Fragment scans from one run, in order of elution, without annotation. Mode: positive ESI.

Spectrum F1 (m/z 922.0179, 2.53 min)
107.1450,1
204.0432,2
301.0190,2
301.0747,19
302.0769,6
303.0827,2
319.0874,1
321.0808,2
340.1144,1
677.9045,1
677.9975,3
679.2529,1
769.9952,2
789.9919,4
801.3546,2
922.0164,100

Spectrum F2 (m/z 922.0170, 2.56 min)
147.0823,1
229.1054,1
268.1346,1
301.0690,22
302.0787,4
303.0583,3
350.1158,1
562.0500,1
565.9315,2
566.0179,1
677.9545,2
708.1552,2
789.9651,2
919.2159,1
922.0188,100

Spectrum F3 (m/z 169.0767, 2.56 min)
103.0611,2
115.0570,10
126.0694,2
142.0672,5
169.0779,100

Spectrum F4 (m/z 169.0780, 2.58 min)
115.0560,17
116.0507,2
138.9882,2
142.0672,6
169.0781,100

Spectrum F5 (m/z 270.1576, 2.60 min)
127.0311,6
140.0463,4
151.0459,4
165.0299,5
178.0706,6
181.0430,5
184.0737,15
186.1328,5
212.1438,6
221.1075,5
226.0800,5
226.1335,6
227.1153,5
229.0963,6
241.0971,5
266.1731,6
268.1432,14
270.1588,100

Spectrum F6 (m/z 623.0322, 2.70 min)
125.9946,5
287.9471,6
289.9440,8
331.9519,12
351.9602,8
393.9697,25
395.9642,5
413.9759,14
415.9704,18
455.9872,19
457.9886,8
475.9919,24
477.9869,42
478.9862,5
540.0081,99
541.0062,11
558.0137,32
623.0339,100

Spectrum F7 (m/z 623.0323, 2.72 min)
289.9402,9
290.9251,6
291.9368,6
331.9523,12
351.9607,11
393.9706,24
413.9777,16
415.9714,15
455.9883,21
457.9805,7
475.9958,25
477.9887,40
478.9855,6
540.0049,100
541.0099,12
558.0180,32
559.0183,6
623.0315,78

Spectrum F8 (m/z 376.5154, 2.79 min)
149.0146,7
164.0757,8
172.0804,12
183.1087,8
184.0682,11
187.0846,7
197.0889,7
216.0768,8
231.1159,7
243.0881,100
244.0876,20
257.1332,7
279.1362,7
285.0695,7
305.1208,6
313.1216,7
335.1626,7
374.1777,10

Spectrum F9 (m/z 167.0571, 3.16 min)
106.0768,18
115.0556,28
115.0886,15
118.0745,16
133.0200,24
135.0125,15
150.0472,18
151.0231,100
153.0060,16
155.0658,29
157.0028,22
162.1071,23
167.0592,53

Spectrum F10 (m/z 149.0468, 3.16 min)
96.0664,21
98.0436,21
107.0516,20
113.0662,19
115.0039,67
119.0694,26
132.9942,30
133.0158,100
133.1005,19
135.0058,21
135.0227,19
140.0813,24

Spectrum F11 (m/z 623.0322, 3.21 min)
289.9420,8
290.9276,5
331.9517,17
333.9452,6
351.9607,11
393.9706,27
413.9761,15
415.9727,16
455.9860,22
457.9866,6
475.9951,24
477.9868,39
478.9836,5
540.0051,100
541.0071,12
558.0165,34
559.0170,5
623.0315,88

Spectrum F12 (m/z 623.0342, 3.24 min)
287.9467,5
289.9436,8
331.9539,12
333.9469,6
351.9593,8
353.9538,6
393.9692,23
413.9786,13
415.9700,14
455.9873,21
457.9823,6
475.9948,27
477.9883,43
478.9895,6
540.0064,100
541.0103,14
558.0203,36
623.0335,98

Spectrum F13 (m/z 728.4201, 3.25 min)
157.0962,9
167.0838,23
185.0918,62
185.1361,12
185.1652,13
186.0973,13
213.1564,12
219.0968,25
280.1649,47
281.1423,10
298.1782,50
332.1800,12
341.2160,12
369.2100,40
516.2662,100
517.2625,17
518.2733,11
728.4136,9

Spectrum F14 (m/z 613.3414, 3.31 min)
162.0542,6
164.0659,12
181.0909,7
183.1423,8
184.0729,22
209.1337,9
211.0912,8
244.1446,7
249.1153,7
314.1373,7
366.2322,7
387.1335,9
469.2868,7
512.2365,7
526.2977,7
610.3168,11
611.2969,7
613.3456,100

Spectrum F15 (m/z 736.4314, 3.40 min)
99.0469,21
111.0480,26
125.0602,7
133.0883,100
134.0889,7
155.0707,35
173.0805,11
177.1127,30
199.0967,19
217.1097,11
221.1387,11
243.1185,13
305.1554,18
349.1784,9
493.2218,7
719.4080,18
720.3969,9
736.4403,10

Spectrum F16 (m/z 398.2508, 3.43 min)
126.0270,14
129.1057,10
136.0803,12
147.1155,34
169.1340,32
170.1380,12
197.1313,26
198.1291,8
199.0742,19
199.1062,29
199.1822,62
200.1100,8
211.0956,10
227.1023,49
258.1434,30
276.1510,27
373.2061,100
374.2119,31

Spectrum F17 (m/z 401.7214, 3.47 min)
99.0483,50
126.0245,44
133.0864,65
170.0832,39
184.0799,54
186.0910,57
199.0758,96
241.1359,44
261.1212,64
287.1468,46
305.1624,100
331.1619,43
347.1638,73
349.1710,97
375.2047,43
391.1973,92
392.2026,39
393.2119,93

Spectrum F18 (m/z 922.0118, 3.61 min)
114.0688,5
185.0903,2
251.0765,2
303.1148,3
353.1710,3
565.2560,2
586.2079,2
599.2960,2
730.1918,2
789.9993,3
917.4994,7
918.4007,5
918.4603,11
918.5065,20
919.4105,3
919.5076,7
920.4891,6
922.0151,100

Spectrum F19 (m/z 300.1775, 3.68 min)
108.0126,14
125.9955,8
126.0241,100
132.0773,5
139.1143,5
140.0830,5
141.0696,7
156.0872,6
172.1295,5
184.0746,7
206.1629,12
225.1658,5
230.1594,5
252.1760,6
257.1342,7
270.1797,56
271.1893,5
285.0060,13

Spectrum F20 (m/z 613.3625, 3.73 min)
169.1340,100
170.1383,12
184.0753,12
197.1279,57
198.1288,11
199.1813,62
227.1031,16
227.1753,26
279.1336,82
280.1396,18
355.1955,34
356.1933,8
408.2162,12
426.2318,28
497.3102,17
525.3024,79
526.3082,25
611.3192,12

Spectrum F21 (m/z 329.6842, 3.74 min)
108.0126,9
126.0241,100
127.0222,7
128.0247,7
138.0690,5
145.1038,8
147.1178,6
184.0745,6
184.1066,5
188.1588,4
199.9904,6
253.1606,5
254.2036,5
295.1933,7
296.1521,5
296.1921,11
327.0712,11
328.1323,5

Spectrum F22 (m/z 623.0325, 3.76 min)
125.9944,5
289.9419,8
329.9554,5
331.9538,12
333.9513,6
351.9579,10
353.9525,6
393.9711,23
413.9762,17
415.9701,14
455.9886,17
457.9840,6
475.9916,20
477.9892,42
540.0060,100
541.0070,11
558.0126,32
623.0333,93

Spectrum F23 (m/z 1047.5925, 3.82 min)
335.2368,19
337.2534,16
460.2489,62
461.2549,19
462.2653,100
463.2679,31
464.2672,12
478.2601,62
479.2680,24
480.2029,9
480.2766,59
481.2823,15
496.2678,42
497.2765,13
498.2878,19
514.2845,31
516.2887,24
532.2974,16

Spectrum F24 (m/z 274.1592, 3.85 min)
104.1106,28
125.0009,26
137.0996,8
154.1251,19
163.1082,8
179.1279,9
180.1088,10
184.0738,100
198.1504,11
212.1672,10
220.1622,10
223.1448,63
224.1312,8
224.1544,10
241.1589,10
255.1697,9
258.1107,12
262.2214,14

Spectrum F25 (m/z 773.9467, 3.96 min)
319.2395,3
337.2515,15
338.2548,4
462.2653,100
463.2689,29
464.2670,8
480.2758,43
481.2791,13
482.2802,4
498.2863,29
499.2903,9
500.2872,3
516.2970,11
517.2993,3

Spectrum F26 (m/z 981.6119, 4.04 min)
227.1443,4
319.2420,6
337.2486,29
338.2525,10
412.2842,54
413.2866,11
430.2922,32
431.2937,13
448.3023,6
462.1498,4
462.2659,100
463.2690,37
464.2701,8
466.3123,9
480.2771,32
481.2805,10
498.2865,20
499.2878,8

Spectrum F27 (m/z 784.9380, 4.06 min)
337.2513,18
338.2558,6
413.2635,8
462.2660,87
463.2696,31
464.2637,8
480.2775,41
481.2840,11
484.2526,5
498.2865,25
499.2897,6
502.2555,10
516.2979,7
520.2672,24
521.2756,6
538.2797,100
539.2814,27
540.2788,10

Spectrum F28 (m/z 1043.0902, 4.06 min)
337.2511,8
462.2664,85
463.2682,22
480.2765,78
481.2817,26
498.2862,90
499.2897,25
500.2809,11
516.2982,63
517.3048,20
533.3229,8
538.2798,100
539.2859,28
540.2828,11
1031.5981,68
1032.6029,44
1033.5986,21
1034.6018,9

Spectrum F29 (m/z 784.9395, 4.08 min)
337.2488,16
338.2528,5
413.2648,10
462.2663,94
463.2712,29
464.2686,7
480.2771,32
481.2785,12
484.2508,5
498.2895,20
499.2930,8
502.2604,10
516.3026,7
520.2681,22
521.2645,6
538.2805,100
539.2849,29
540.2825,8

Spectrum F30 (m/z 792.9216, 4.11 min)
126.0237,4
319.2400,5
337.2512,22
338.2520,4
462.2650,100
463.2687,32
464.2632,8
480.2728,36
481.2762,8
498.2856,15
499.2965,4
500.2140,12
501.2188,5
516.2999,8
518.2217,5
538.2839,11
539.2834,4
554.2558,7

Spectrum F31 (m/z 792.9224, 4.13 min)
319.2403,6
337.2502,21
338.2554,5
462.2640,100
463.2688,32
464.2609,9
480.2771,31
481.2715,10
498.2907,17
499.2898,5
500.2128,12
501.2168,4
516.2985,7
518.2075,5
518.2303,6
538.2826,14
539.2771,4
554.2463,7

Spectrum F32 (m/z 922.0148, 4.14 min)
114.0731,1
332.1674,1
337.2504,2
462.2155,3
462.2697,11
463.2595,3
464.2618,1
480.2788,5
481.2745,1
498.2874,3
547.1064,1
565.9639,2
677.9394,1
677.9917,3
789.9848,4
790.9623,1
812.3912,1
922.0113,100

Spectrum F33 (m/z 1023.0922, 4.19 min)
337.2466,7
462.2645,96
463.1743,4
463.2686,31
464.2621,9
480.2768,100
481.2819,27
482.2753,11
483.2769,3
498.2892,89
499.2914,33
500.2904,11
516.2979,59
517.3051,16
518.3055,7
1013.5842,19
1014.5867,9
1015.5848,8

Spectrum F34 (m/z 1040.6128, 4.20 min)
462.2650,79
463.2729,21
464.2662,12
480.2762,81
481.2816,23
482.2760,8
498.2859,93
499.2877,27
500.2916,9
516.3002,66
517.3019,17
533.3220,8
538.2796,100
539.2844,31
540.2871,9
1031.5968,67
1032.5991,39
1033.5988,18

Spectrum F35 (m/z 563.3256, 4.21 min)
176.1162,4
182.1009,3
184.0707,7
188.1190,3
419.3165,8
420.2964,75
421.3049,27
422.2909,4
437.3250,15
438.2193,5
438.3091,100
439.2472,3
439.3174,30
440.3058,4
545.3143,42
546.3215,17
547.3231,4
563.3265,96

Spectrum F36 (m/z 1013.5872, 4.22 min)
319.2436,3
337.2013,2
337.2523,21
338.2543,4
462.2647,100
463.2718,30
464.2710,14
465.2772,3
480.2779,50
481.2761,18
482.2803,5
498.2857,25
499.2894,8
500.2972,3
516.2962,9
517.3049,4
538.2883,3

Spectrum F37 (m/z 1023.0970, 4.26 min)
337.2512,10
462.1565,7
462.2647,100
463.2692,26
464.2767,15
480.2762,76
481.2773,27
482.2771,10
498.2863,93
499.2919,28
500.2908,10
516.2990,48
517.2993,22
518.2991,6
538.2855,12
1013.6003,11
1014.5626,8
1014.6010,9

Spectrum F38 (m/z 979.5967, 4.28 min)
335.2355,6
337.2506,17
338.2545,4
410.2673,7
428.2767,11
429.2811,3
446.2878,28
447.2912,8
462.2654,100
463.2691,30
464.2948,18
465.2995,5
480.2759,44
481.2791,12
482.2790,4
498.2861,22
499.2896,5
516.2977,6

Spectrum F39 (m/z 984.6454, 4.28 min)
337.2509,26
338.2542,12
379.2978,10
397.3083,13
415.3201,14
428.2741,11
446.2885,21
447.2931,20
462.2660,100
463.2681,72
464.2714,38
465.2838,15
469.3512,27
480.2750,40
481.2789,30
482.2761,14
498.2859,19
499.2891,12

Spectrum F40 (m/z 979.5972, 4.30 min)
319.2428,4
335.2371,7
337.2513,18
338.2580,7
410.2682,6
428.2755,12
429.2812,4
446.2886,30
447.2897,7
462.2646,100
463.2674,29
464.2970,21
465.2936,6
480.2758,45
481.2779,12
498.2837,20
499.2908,6
516.2951,5

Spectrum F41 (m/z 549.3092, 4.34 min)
104.1069,12
107.0874,4
125.0024,5
148.0064,4
184.0744,100
185.0753,7
199.1473,5
225.1694,4
229.1579,6
258.1084,4
337.2512,5
379.2981,18
380.3101,4
397.3104,21
415.3174,11
416.3209,4
462.2607,5
477.2712,5

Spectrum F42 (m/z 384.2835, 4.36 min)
99.0599,5
100.1177,4
139.1140,8
154.1232,5
155.1077,3
168.1475,3
172.1360,12
173.1163,9
180.1537,4
198.1601,16
199.1677,3
211.1309,6
240.1732,4
270.1825,24
271.1855,4
293.2054,5
366.2720,5
384.2827,100

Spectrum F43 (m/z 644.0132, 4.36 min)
120.0845,10
171.1221,10
184.0735,24
211.1482,12
319.2298,11
326.2630,9
395.2901,9
413.3071,16
414.3019,9
462.2633,13
479.3380,9
554.2483,100
555.2516,38
564.3737,13
572.2784,15
641.3031,15
641.3693,11
642.3704,11

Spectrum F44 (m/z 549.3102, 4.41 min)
104.1106,17
147.1172,7
148.0078,13
184.0742,100
201.1630,6
213.1665,8
227.1866,9
251.1746,7
253.1958,15
379.2969,12
381.3221,12
397.3099,28
398.3125,14
399.3217,10
400.3176,6
415.3219,57
416.3201,21
433.3283,13

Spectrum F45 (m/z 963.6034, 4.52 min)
253.1964,3
271.2034,3
335.2357,24
336.2351,6
353.2460,4
410.2675,43
411.2727,10
412.2848,10
428.2787,41
429.2827,13
430.2895,6
446.2867,19
447.2942,4
464.2829,100
465.2876,24
466.2926,6
482.2915,10
483.2970,3

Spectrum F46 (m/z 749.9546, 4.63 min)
339.2668,5
464.2807,100
465.2855,29
466.2833,8
482.2906,12
483.2961,4
500.3023,2

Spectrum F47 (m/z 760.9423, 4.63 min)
208.0640,3
339.2679,3
430.3051,3
462.2638,10
463.2718,4
464.2813,100
465.2821,30
466.2784,8
480.2808,3
482.2920,14
483.2921,4
486.2623,17
487.2615,5
504.2750,20
505.2797,5
522.2855,52
523.2883,14
524.2853,6

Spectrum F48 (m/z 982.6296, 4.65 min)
339.2679,3
412.2828,3
429.2901,2
430.2935,3
447.3130,3
464.2805,100
465.2843,29
466.2814,8
482.2929,12
483.2985,3
500.3045,3

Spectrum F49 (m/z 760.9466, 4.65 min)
337.2512,3
339.2660,4
429.2966,5
462.2651,8
464.2806,100
465.2861,27
466.2805,8
480.2782,4
482.2950,11
483.2869,3
486.2693,16
487.2580,5
500.3020,3
504.2684,16
505.2790,7
522.2835,45
523.2878,13
524.2872,4

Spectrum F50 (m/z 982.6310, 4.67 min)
208.0661,2
339.2624,2
412.2792,6
413.2843,2
426.2989,3
430.2923,5
448.3036,3
462.2670,3
464.2813,100
465.2832,30
466.2858,11
467.2875,3
482.2921,11
483.2857,5
484.2900,2
500.3051,4

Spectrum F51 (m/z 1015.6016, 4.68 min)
337.2525,9
339.2679,4
462.2656,48
463.2683,14
464.2807,100
465.2845,33
466.2829,10
480.2780,21
481.2798,6
482.2923,20
483.2839,4
498.2841,11
499.2913,5
500.2993,9
504.2745,5
516.2968,6
522.2869,17
523.2875,8

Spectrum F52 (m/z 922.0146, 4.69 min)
184.0809,3
208.0577,2
337.2563,2
339.2570,2
401.3005,3
412.2656,2
447.3133,2
462.2197,2
462.2596,4
464.2885,22
465.2765,7
466.2988,3
480.2824,3
482.2933,6
500.3012,3
522.2742,2
789.9694,2
922.0112,100

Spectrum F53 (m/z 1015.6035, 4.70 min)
462.2677,43
463.2704,14
464.2804,100
465.2849,33
466.2798,10
480.2775,35
481.2804,13
482.2907,47
483.2935,14
498.2850,34
499.2918,13
500.3039,29
501.3070,8
516.3000,21
517.3085,8
522.2854,24
523.2884,10
550.3445,8

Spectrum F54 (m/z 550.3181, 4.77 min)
104.1098,14
109.1059,3
125.0040,3
184.0744,100
185.0782,5
281.2269,3
307.2408,7
325.2529,14
326.2556,4
343.2605,12
344.2654,3
363.2995,4
381.3112,7
382.3246,3
399.3193,5
417.3312,4
532.3056,4
550.3159,4

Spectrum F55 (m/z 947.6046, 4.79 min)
337.2490,4
339.2683,6
340.2744,4
412.2838,15
413.2847,7
414.2898,4
430.2949,14
431.2911,5
448.3013,10
449.3135,4
464.2789,100
465.2835,26
466.2875,13
467.3163,6
482.2947,13
483.2933,4
500.2943,6
538.2551,5

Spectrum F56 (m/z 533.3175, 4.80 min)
104.1094,12
159.1168,11
184.0740,100
213.1631,14
227.1824,11
253.1959,20
281.2227,11
337.2481,24
381.3147,26
383.2973,15
397.3105,15
399.3226,73
400.3256,22
401.3195,10
415.3069,12
417.3242,16
462.2643,34
463.2697,17

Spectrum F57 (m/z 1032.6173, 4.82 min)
339.2683,3
417.3346,7
462.2629,9
464.1404,3
464.2808,100
465.2812,30
466.2701,6
480.2767,4
482.2932,26
483.2982,7
484.2962,3
500.2377,4
500.2995,21
501.3034,8
522.2821,7
538.2240,3
538.2864,4
544.2634,4

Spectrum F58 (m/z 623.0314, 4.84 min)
289.9447,6
290.9305,5
291.9391,5
331.9561,12
351.9586,7
393.9692,16
413.9738,13
415.9691,12
455.9885,20
457.9800,6
475.9916,20
477.9883,43
478.9905,5
540.0054,98
541.0128,10
558.0179,33
559.0166,5
623.0314,100

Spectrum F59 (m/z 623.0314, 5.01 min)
289.9401,7
290.9139,5
331.9505,9
351.9592,9
353.9585,6
373.9648,5
393.9713,24
395.9602,5
413.9704,14
415.9730,12
455.9861,21
457.9862,5
475.9948,22
477.9890,39
540.0061,99
541.0059,13
558.0154,31
623.0340,100

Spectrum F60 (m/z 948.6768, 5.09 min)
399.3217,11
411.2878,37
412.2910,17
413.2981,26
414.2970,28
429.3027,24
430.2970,16
431.3113,19
432.3105,12
464.2796,100
465.2839,19
466.2774,9
478.2917,12
480.2867,9
482.3419,41
483.3487,9
484.3642,11
487.2961,17

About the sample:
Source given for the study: animalia
Mass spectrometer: maXis
Preparation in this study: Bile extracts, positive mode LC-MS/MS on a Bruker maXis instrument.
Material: bile
Method: positive mode LC-MS/MS, maXis
Dataset: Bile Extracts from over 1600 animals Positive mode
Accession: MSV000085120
